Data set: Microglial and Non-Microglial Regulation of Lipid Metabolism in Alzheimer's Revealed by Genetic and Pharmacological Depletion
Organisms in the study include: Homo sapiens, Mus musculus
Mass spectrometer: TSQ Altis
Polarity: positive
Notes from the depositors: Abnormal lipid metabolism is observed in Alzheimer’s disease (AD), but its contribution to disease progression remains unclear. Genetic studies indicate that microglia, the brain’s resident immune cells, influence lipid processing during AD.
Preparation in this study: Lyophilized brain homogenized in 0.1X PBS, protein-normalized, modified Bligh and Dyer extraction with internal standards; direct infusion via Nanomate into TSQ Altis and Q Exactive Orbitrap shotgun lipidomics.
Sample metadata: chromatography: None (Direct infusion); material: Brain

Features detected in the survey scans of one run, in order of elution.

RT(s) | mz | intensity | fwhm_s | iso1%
335 | 978.4 | 1.9e5 | 4 | -
335 | 678.1 | 1.9e5 | 9 | -
336 | 884.5 | 3.5e5 | 60 | -
336 | 890.7 | 2.9e5 | 10 | -
336 | 620.4 | 2.9e5 | 13 | -
336 | 975.0 | 2.4e5 | 11 | -
336 | 715.1 | 1.9e5 | 7 | -
336 | 964.8 | 1.7e5 | 20 | -
337 | 747.1 | 3.7e5 | 8 | -
337 | 728.4 | 3.4e5 | 9 | -
337 | 914.6 | 3.3e5 | 60 | -
337 | 750.9 | 3.0e5 | 9 | -
337 | 666.4 | 3.0e5 | 26 | -
337 | 877.7 | 2.9e5 | 6 | -
337 | 910.0 | 2.7e5 | 14 | -
337 | 690.7 | 2.7e5 | 15 | -
337 | 626.6 | 2.6e5 | 10 | -
337 | 677.7 | 2.5e5 | 37 | -
337 | 964.1 | 2.2e5 | 8 | -
337 | 837.9 | 1.7e5 | 7 | -
338 | 600.9 | 3.5e5 | 30 | -
338 | 934.5 | 3.3e5 | 29 | -
338 | 726.7 | 2.8e5 | 14 | -
338 | 883.9 | 2.7e5 | 10 | -
338 | 629.1 | 2.7e5 | 12 | -
338 | 755.9 | 2.6e5 | 4 | -
338 | 990.0 | 2.6e5 | 11 | -
338 | 904.0 | 2.4e5 | 10 | -
338 | 720.9 | 2.2e5 | 11 | -
338 | 903.1 | 1.8e5 | 6 | -
339 | 944.2 | 3.0e5 | 6 | -
339 | 657.4 | 2.9e5 | 25 | -
339 | 719.5 | 2.4e5 | 38 | -
339 | 634.9 | 2.3e5 | 6 | -
339 | 660.2 | 2.0e5 | 8 | -
339 | 713.0 | 1.5e5 | 8 | -
339 | 624.8 | 3.2e5 | 33 | -
339 | 615.3 | 2.7e5 | 30 | -
339 | 972.4 | 2.7e5 | 22 | -
339 | 655.0 | 2.6e5 | 10 | -
339 | 924.3 | 2.2e5 | 16 | -
339 | 960.2 | 2.2e5 | 11 | -
339 | 994.9 | 1.6e5 | 3 | -
340 | 688.5 | 3.4e5 | 26 | -
340 | 872.5 | 3.2e5 | 29 | -
340 | 953.5 | 3.1e5 | 17 | -
340 | 993.4 | 3.0e5 | 37 | -
340 | 631.6 | 2.8e5 | 13 | -
340 | 949.3 | 2.6e5 | 16 | -
340 | 910.7 | 2.0e5 | 6 | -
341 | 990.3 | 3.4e5 | 6 | 71
341 | 892.3 | 3.3e5 | 9 | -
341 | 620.6 | 3.1e5 | 5 | -
341 | 667.4 | 2.7e5 | 22 | -
341 | 926.9 | 2.4e5 | 10 | -
341 | 992.1 | 2.3e5 | 10 | 94
341 | 864.3 | 2.0e5 | 8 | -
341 | 886.2 | 1.8e5 | 3 | -
341 | 995.9 | 1.8e5 | 13 | -
342 | 602.7 | 3.1e5 | 18 | -
342 | 698.3 | 3.0e5 | 6 | -
342 | 967.5 | 2.8e5 | 67 | -
342 | 664.0 | 2.8e5 | 12 | -
342 | 888.1 | 2.2e5 | 8 | -
342 | 879.0 | 2.2e5 | 26 | -
342 | 977.1 | 1.8e5 | 3 | -
343 | 882.5 | 3.4e5 | 285 | -
343 | 658.4 | 3.4e5 | 26 | -
343 | 616.4 | 2.7e5 | 291 | -
343 | 656.8 | 2.6e5 | 5 | -
343 | 618.0 | 2.5e5 | 6 | -
343 | 732.9 | 2.4e5 | 5 | -
343 | 673.0 | 2.1e5 | 8 | -
343 | 978.2 | 1.9e5 | 6 | -
343 | 731.4 | 3.6e5 | 51 | -
343 | 647.3 | 3.3e5 | 15 | -
343 | 748.7 | 3.2e5 | 9 | -
343 | 608.0 | 3.0e5 | 18 | -
343 | 950.4 | 2.6e5 | 29 | -
343 | 866.9 | 2.1e5 | 9 | -
344 | 877.7 | 2.7e5 | 5 | -
344 | 614.9 | 2.5e5 | 34 | -
344 | 702.8 | 2.3e5 | 10 | -
344 | 998.9 | 1.5e5 | 7 | -
345 | 631.2 | 3.8e5 | 32 | -
345 | 717.3 | 3.1e5 | 10 | -
345 | 974.2 | 2.6e5 | 13 | -
345 | 719.0 | 2.6e5 | 53 | -
345 | 995.2 | 1.9e5 | 5 | -
346 | 748.0 | 3.5e5 | 5 | -
346 | 677.1 | 3.4e5 | 6 | -
346 | 939.7 | 2.3e5 | 5 | -
346 | 907.2 | 2.2e5 | 22 | -
347 | 825.7 | 3.6e5 | 15 | -
347 | 763.0 | 3.5e5 | 14 | -
347 | 733.4 | 2.9e5 | 24 | -
347 | 970.6 | 2.6e5 | 33 | -
347 | 705.0 | 2.6e5 | 43 | -
347 | 961.0 | 2.1e5 | 12 | -
347 | 972.0 | 2.0e5 | 7 | -
